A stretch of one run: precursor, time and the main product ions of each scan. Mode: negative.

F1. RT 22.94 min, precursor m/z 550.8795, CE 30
[59.0127, 999]
[73.9936, 657]
[138.9164, 619]
[150.0648, 588]
[293.7929, 605]
[344.6750, 699]
[469.3367, 707]
[513.7467, 705]

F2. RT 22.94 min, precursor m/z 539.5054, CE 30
[59.0128, 267]
[60.0698, 152]
[75.0076, 185]
[91.0210, 530]
[119.9324, 132]
[392.4700, 129]
[402.0840, 133]
[424.3024, 166]
[447.4219, 151]
[473.3555, 164]
[512.0130, 129]
[523.4556, 290]
[539.5034, 999]

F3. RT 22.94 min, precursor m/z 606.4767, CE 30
[61.9873, 370]
[89.9380, 174]
[143.1708, 186]
[210.2598, 999]
[241.2633, 177]
[367.1746, 181]
[384.7307, 191]
[421.7946, 162]
[458.9799, 181]
[466.9959, 181]
[584.0417, 172]
[594.1430, 219]

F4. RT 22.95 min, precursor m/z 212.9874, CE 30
[61.9873, 36]
[128.0092, 999]
[152.9855, 35]
[168.9888, 54]

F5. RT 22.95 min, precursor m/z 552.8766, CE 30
[59.0128, 158]
[88.8713, 58]
[91.0210, 317]
[148.1240, 56]
[210.2269, 999]
[237.8051, 54]
[339.6628, 61]
[537.4711, 167]

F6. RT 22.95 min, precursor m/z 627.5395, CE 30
[91.0209, 999]
[120.0840, 595]
[425.1786, 738]
[461.3788, 661]
[513.5122, 787]
[593.3887, 612]
[603.9724, 608]

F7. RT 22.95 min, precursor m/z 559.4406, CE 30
[105.9503, 885]
[111.0594, 974]
[126.9459, 938]
[175.9421, 999]
[217.9534, 961]
[257.8417, 870]
[263.7979, 914]

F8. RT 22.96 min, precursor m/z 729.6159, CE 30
[70.0462, 521]
[114.9329, 504]
[129.1251, 504]
[280.0362, 534]
[449.7544, 617]
[603.9837, 642]
[683.6081, 999]

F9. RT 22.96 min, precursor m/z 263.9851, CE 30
[61.9872, 62]
[128.0092, 999]

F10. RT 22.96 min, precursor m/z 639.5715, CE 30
[50.0040, 203]
[50.9223, 166]
[61.9871, 183]
[91.0210, 999]
[93.0165, 853]
[112.8930, 200]
[149.1725, 190]
[200.2526, 194]
[211.8530, 195]
[218.1852, 202]
[349.1035, 189]
[372.3806, 214]
[430.1815, 186]
[446.4589, 186]
[512.7405, 193]
[547.5469, 434]
[592.2095, 203]
[601.5059, 243]
[625.9263, 206]

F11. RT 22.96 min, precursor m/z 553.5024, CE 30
[62.0694, 89]
[91.0210, 999]
[93.0002, 155]
[110.8860, 94]
[119.8921, 103]
[122.0910, 97]
[150.8325, 113]
[190.1022, 122]
[231.7626, 114]
[285.0356, 116]
[321.3820, 101]
[537.4709, 699]

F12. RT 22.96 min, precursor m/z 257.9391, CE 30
[61.9873, 12]
[65.0813, 11]
[128.0094, 59]
[205.9746, 14]
[223.8206, 14]
[257.9390, 999]

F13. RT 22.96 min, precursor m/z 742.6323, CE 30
[57.0779, 33]
[61.9872, 999]
[128.0093, 53]
[210.7928, 379]
[231.9270, 33]
[358.3554, 31]
[358.3802, 31]
[417.8137, 37]
[443.1767, 35]
[486.3089, 38]
[492.4701, 35]
[655.0452, 37]

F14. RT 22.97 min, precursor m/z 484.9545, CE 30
[55.0155, 154]
[57.9008, 150]
[67.0239, 136]
[85.8941, 134]
[91.0209, 569]
[93.0166, 295]
[121.8952, 151]
[134.8406, 152]
[180.1455, 145]
[210.8030, 732]
[210.8160, 999]
[292.0135, 139]
[393.3735, 380]

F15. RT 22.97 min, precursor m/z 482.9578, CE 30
[59.0128, 999]
[63.9791, 144]
[85.0914, 160]
[89.0289, 141]
[91.0211, 332]
[204.7894, 172]
[212.9565, 554]
[212.9696, 775]
[270.8475, 156]
[271.9754, 152]
[372.0674, 179]
[449.1205, 188]
[467.3916, 335]

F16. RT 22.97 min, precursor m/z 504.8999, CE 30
[69.9670, 785]
[122.8413, 793]
[125.9998, 817]
[153.9622, 779]
[171.0187, 811]
[177.0732, 751]
[204.1898, 830]
[362.3054, 999]

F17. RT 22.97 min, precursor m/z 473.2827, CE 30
[70.0204, 34]
[94.0375, 32]
[127.1527, 31]
[208.0707, 56]
[210.2695, 570]
[317.8817, 36]
[385.1954, 44]
[473.2827, 999]

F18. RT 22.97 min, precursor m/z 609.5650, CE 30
[91.0210, 999]
[92.9436, 115]
[93.0002, 144]
[97.9559, 124]
[103.1046, 118]
[147.1386, 122]
[205.8568, 136]
[210.8166, 154]
[214.0431, 414]
[214.0556, 290]
[348.4319, 126]
[350.7452, 144]
[482.8592, 148]
[543.1370, 136]
[586.8848, 149]
[593.5333, 449]

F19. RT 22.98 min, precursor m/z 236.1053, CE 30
[61.9872, 82]
[68.9683, 65]
[101.9298, 88]
[178.9105, 237]
[214.0347, 130]
[218.0940, 90]
[236.1053, 999]

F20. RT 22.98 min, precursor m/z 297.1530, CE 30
[83.9216, 6]
[92.9268, 21]
[102.9556, 11]
[162.1466, 5]
[162.1546, 9]
[165.0263, 6]
[264.9856, 8]
[281.0156, 11]
[297.1529, 999]

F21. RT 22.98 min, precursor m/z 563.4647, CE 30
[60.9016, 110]
[76.9716, 108]
[121.1249, 109]
[210.9069, 409]
[210.9197, 999]
[234.1173, 115]
[247.1196, 121]
[381.2603, 128]
[478.0515, 141]
[495.3114, 125]
[538.3227, 121]

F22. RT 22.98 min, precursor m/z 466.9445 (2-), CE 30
[64.9219, 69]
[65.5816, 59]
[66.4127, 56]
[71.1518, 55]
[73.2919, 66]
[74.1269, 56]
[81.4239, 61]
[87.0441, 154]
[98.5353, 67]
[210.2738, 999]
[220.7934, 68]
[302.6049, 233]
[338.9010, 64]
[339.8908, 66]
[423.4210, 659]
[437.4357, 355]
[715.3461, 70]
[775.1294, 82]
[813.3370, 83]

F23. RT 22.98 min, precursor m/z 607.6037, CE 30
[59.0127, 612]
[61.9872, 167]
[68.0522, 137]
[69.9120, 133]
[91.0212, 165]
[92.1156, 144]
[208.0420, 154]
[210.2361, 213]
[210.2502, 607]
[210.2691, 999]
[244.0919, 155]
[336.9537, 159]
[607.6055, 954]

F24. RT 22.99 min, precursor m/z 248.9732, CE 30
[112.9846, 29]
[248.9732, 999]

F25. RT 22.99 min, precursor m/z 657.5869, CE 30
[98.9921, 416]
[112.9845, 999]
[134.0024, 303]
[172.9521, 306]
[175.0615, 285]
[216.8604, 301]
[285.0553, 308]
[341.3462, 288]
[467.0884, 380]
[525.4169, 373]

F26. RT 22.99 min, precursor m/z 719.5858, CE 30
[59.0127, 343]
[61.9873, 999]
[73.0570, 248]
[91.0687, 257]
[112.9845, 412]
[192.1851, 307]
[267.8694, 279]
[381.2627, 274]

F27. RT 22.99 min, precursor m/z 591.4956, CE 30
[152.9064, 741]
[168.8366, 679]
[207.2515, 677]
[282.9356, 716]
[399.1989, 666]
[511.9212, 687]
[523.5095, 999]

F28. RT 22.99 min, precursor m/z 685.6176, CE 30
[53.9995, 479]
[112.9845, 999]
[137.8435, 478]
[159.8267, 535]
[179.0320, 460]
[212.9550, 560]
[236.1761, 505]
[344.0117, 469]
[620.2300, 554]

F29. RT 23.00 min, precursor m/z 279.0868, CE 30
[128.0092, 999]
[215.1146, 150]
[236.9156, 43]
[243.1099, 61]

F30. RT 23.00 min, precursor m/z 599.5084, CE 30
[61.9670, 48]
[91.0210, 82]
[206.0635, 52]
[210.2227, 999]
[304.2187, 66]
[307.1887, 57]
[467.0253, 73]
[475.7030, 63]
[541.5035, 63]

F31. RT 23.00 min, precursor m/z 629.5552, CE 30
[55.9848, 234]
[61.1096, 230]
[97.5995, 230]
[107.8111, 229]
[109.5961, 233]
[133.6513, 262]
[192.3346, 261]
[201.5988, 271]
[230.5819, 246]
[302.6069, 999]
[369.2721, 291]
[515.0809, 326]

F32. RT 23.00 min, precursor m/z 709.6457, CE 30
[52.0603, 605]
[55.0275, 751]
[61.0095, 599]
[84.8811, 630]
[91.0210, 999]
[170.8238, 609]
[235.9938, 741]
[461.2555, 671]
[534.9470, 688]
[636.1193, 718]
[667.2582, 655]

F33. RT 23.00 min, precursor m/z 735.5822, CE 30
[53.9822, 430]
[76.8912, 402]
[81.0661, 399]
[91.0211, 999]
[136.9390, 413]
[158.2085, 406]
[182.1348, 502]
[209.9758, 427]
[287.1915, 408]
[291.7624, 435]
[417.0994, 442]
[464.3065, 519]

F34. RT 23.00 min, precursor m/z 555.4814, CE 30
[87.9777, 92]
[91.0210, 904]
[93.0167, 999]
[133.0681, 126]
[160.8902, 93]
[321.1957, 90]
[339.3131, 97]
[382.4450, 99]
[445.4409, 119]
[453.4825, 103]
[463.4529, 717]
[479.6600, 96]
[535.4926, 253]

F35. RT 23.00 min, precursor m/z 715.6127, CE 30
[61.9485, 845]
[67.9958, 761]
[115.9195, 848]
[148.0492, 906]
[148.0563, 711]
[178.1876, 731]
[309.2157, 839]
[355.8913, 866]
[481.2784, 999]

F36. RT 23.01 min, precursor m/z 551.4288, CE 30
[55.9692, 72]
[59.0127, 525]
[64.0872, 83]
[91.0210, 153]
[210.7820, 999]
[224.1653, 87]
[444.1093, 91]
[483.4410, 166]
[507.5135, 175]
[521.5306, 216]

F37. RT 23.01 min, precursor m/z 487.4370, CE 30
[57.8953, 209]
[64.0975, 289]
[95.0624, 241]
[109.8603, 293]
[127.1242, 233]
[149.1618, 213]
[196.9949, 249]
[210.7623, 983]
[210.7808, 999]
[210.7982, 246]
[239.9914, 226]
[252.1264, 270]

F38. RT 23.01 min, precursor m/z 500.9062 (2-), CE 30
[70.2212, 73]
[93.0168, 145]
[93.7809, 69]
[101.3164, 72]
[102.1338, 78]
[111.2236, 73]
[125.1943, 69]
[158.7001, 76]
[210.6354, 999]
[262.4865, 74]
[297.1529, 141]
[302.5902, 166]
[302.6099, 131]
[335.4694, 96]
[450.6669, 78]
[483.3881, 101]
[538.4711, 81]

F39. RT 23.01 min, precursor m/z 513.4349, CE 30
[52.0067, 85]
[63.8920, 86]
[74.9895, 115]
[91.0210, 999]
[93.0002, 85]
[93.0166, 233]
[134.1156, 94]
[159.1163, 95]
[159.2055, 79]
[200.8745, 90]
[421.4056, 622]
[497.5402, 108]
[499.0766, 107]

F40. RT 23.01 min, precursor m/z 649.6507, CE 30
[59.0127, 999]
[91.0210, 331]
[93.0067, 196]
[204.0168, 217]
[278.9200, 207]
[287.1656, 211]
[381.2996, 259]
[438.3700, 229]
[444.8340, 237]
[447.8908, 221]
[649.6521, 848]

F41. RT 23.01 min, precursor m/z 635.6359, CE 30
[59.0129, 835]
[72.9521, 242]
[82.9971, 288]
[91.0210, 377]
[207.9584, 294]
[302.6696, 296]
[409.2734, 265]
[472.1275, 339]
[567.5368, 380]
[635.6371, 999]

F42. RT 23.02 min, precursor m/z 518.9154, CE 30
[97.9754, 146]
[138.9981, 141]
[143.8814, 168]
[161.1693, 156]
[212.2284, 311]
[212.2404, 999]
[273.1813, 135]
[276.1347, 136]
[500.3021, 174]

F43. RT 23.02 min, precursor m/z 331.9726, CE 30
[106.9851, 101]
[112.9847, 78]
[113.1534, 60]
[128.0092, 999]
[137.1408, 56]
[188.9251, 62]
[195.9845, 77]
[217.9791, 352]
[274.7054, 62]

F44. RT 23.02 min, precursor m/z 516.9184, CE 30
[153.1804, 213]
[213.8743, 999]
[221.8694, 237]
[271.3336, 229]
[374.1564, 249]
[375.4239, 213]
[498.9030, 266]

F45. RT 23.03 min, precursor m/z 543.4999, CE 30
[51.9494, 253]
[55.0210, 218]
[194.9684, 256]
[213.9679, 999]
[310.3562, 273]
[364.8224, 245]

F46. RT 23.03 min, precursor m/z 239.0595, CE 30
[86.0725, 31]
[91.0210, 62]
[94.9531, 32]
[100.9927, 32]
[102.9558, 397]
[112.9844, 55]
[154.0628, 54]
[180.9072, 32]
[195.1384, 155]
[223.0280, 999]

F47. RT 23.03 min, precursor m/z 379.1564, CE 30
[60.0336, 32]
[72.9918, 37]
[174.9552, 238]
[200.7874, 32]
[202.2166, 33]
[311.1686, 999]
[344.7814, 35]

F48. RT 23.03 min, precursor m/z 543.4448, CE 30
[91.0211, 667]
[93.0004, 712]
[94.9973, 722]
[330.0115, 881]
[363.8324, 999]
[444.6870, 777]
[486.4656, 971]
[527.4517, 923]
[529.0168, 871]
[530.1759, 811]

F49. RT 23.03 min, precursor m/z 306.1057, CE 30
[61.9872, 999]
[71.9288, 64]
[102.9557, 250]
[210.9823, 115]
[210.9945, 568]
[260.8160, 61]
[262.2900, 55]
[284.2122, 55]

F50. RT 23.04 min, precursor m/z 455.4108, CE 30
[54.0245, 65]
[55.0256, 56]
[59.0127, 150]
[85.0285, 114]
[87.0189, 57]
[91.0211, 106]
[160.2069, 66]
[170.0609, 75]
[192.9675, 75]
[295.3551, 81]
[320.6773, 65]
[439.3624, 80]
[455.4106, 999]

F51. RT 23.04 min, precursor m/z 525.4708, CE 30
[59.0128, 101]
[74.9897, 73]
[91.0210, 999]
[102.1385, 67]
[108.9553, 77]
[172.8336, 84]
[195.9174, 78]
[202.9832, 67]
[215.1067, 67]
[219.9358, 66]
[275.1277, 65]
[355.0711, 76]
[359.6569, 84]
[476.3160, 86]
[509.4391, 866]

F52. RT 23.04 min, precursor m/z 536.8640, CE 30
[52.8967, 210]
[57.0082, 247]
[59.0127, 999]
[91.0211, 361]
[234.1770, 273]
[325.8852, 249]
[468.4525, 405]
[507.5132, 412]

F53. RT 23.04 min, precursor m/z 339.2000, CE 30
[67.0685, 17]
[89.0731, 13]
[121.9014, 15]
[128.0090, 24]
[162.1681, 21]
[183.0591, 17]
[207.0914, 16]
[211.9485, 65]
[211.9616, 83]
[230.0449, 15]
[335.0498, 16]
[339.1998, 999]

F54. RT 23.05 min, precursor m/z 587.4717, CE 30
[218.1104, 647]
[230.2809, 681]
[251.0648, 727]
[253.2744, 906]
[261.9441, 760]
[283.7886, 726]
[309.0317, 729]
[314.2774, 999]
[407.4295, 695]
[489.9874, 784]

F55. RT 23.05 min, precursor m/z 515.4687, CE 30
[63.0449, 497]
[75.9026, 495]
[136.1758, 453]
[195.0293, 465]
[254.1859, 534]
[305.2359, 506]
[310.8033, 481]
[311.1689, 999]
[374.2433, 513]

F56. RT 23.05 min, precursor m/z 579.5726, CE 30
[59.0128, 619]
[81.9494, 122]
[91.0211, 183]
[184.7832, 113]
[198.1981, 110]
[213.0946, 762]
[242.9041, 113]
[249.1266, 125]
[297.1876, 103]
[395.1478, 116]
[459.2715, 116]
[468.9030, 114]
[511.4738, 175]
[535.5467, 222]
[549.5629, 338]
[579.5723, 999]

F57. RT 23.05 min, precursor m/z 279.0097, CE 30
[128.0092, 999]
[213.9780, 153]
[215.1146, 117]
[236.9156, 50]
[243.1095, 85]

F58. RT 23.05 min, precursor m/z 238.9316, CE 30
[91.0209, 52]
[102.9558, 524]
[112.9846, 48]
[195.1387, 133]
[211.7662, 59]
[211.7787, 181]
[223.0280, 999]

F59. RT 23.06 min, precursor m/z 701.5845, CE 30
[109.8781, 679]
[112.9848, 999]
[291.2505, 829]
[292.2155, 790]
[353.2443, 807]
[538.2577, 864]
[668.0151, 834]
[697.9726, 826]

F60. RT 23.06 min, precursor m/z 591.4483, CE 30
[83.9585, 690]
[265.2714, 999]
[267.7710, 977]
[286.7152, 948]
[323.8545, 798]
[365.3909, 832]
[523.5093, 949]

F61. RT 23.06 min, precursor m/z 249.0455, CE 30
[112.9846, 999]
[210.2369, 230]

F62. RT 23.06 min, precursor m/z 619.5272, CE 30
[132.9244, 125]
[153.1928, 125]
[192.0563, 134]
[195.8716, 137]
[210.2066, 175]
[210.2211, 346]
[210.2383, 999]
[210.2551, 230]
[347.7937, 132]
[551.5384, 202]

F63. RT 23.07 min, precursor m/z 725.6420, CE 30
[60.9957, 88]
[78.9030, 81]
[92.0707, 79]
[105.0316, 75]
[149.1437, 89]
[208.9704, 85]
[210.8887, 171]
[210.8987, 999]
[381.1910, 85]
[498.8978, 83]

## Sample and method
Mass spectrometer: Thermo Q Exactive HF-X Orbitrap
Method: reversed phase C30, polarity switching
Run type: pooled QC
Sample: material: Blood (plasma); sample source: Plasma VLDL Fraction; chromatography: Reversed phase; Thermo Accucore C30 (150 x 2.1 mm, 2.6 µm); sec fraction: QC Pool
Study: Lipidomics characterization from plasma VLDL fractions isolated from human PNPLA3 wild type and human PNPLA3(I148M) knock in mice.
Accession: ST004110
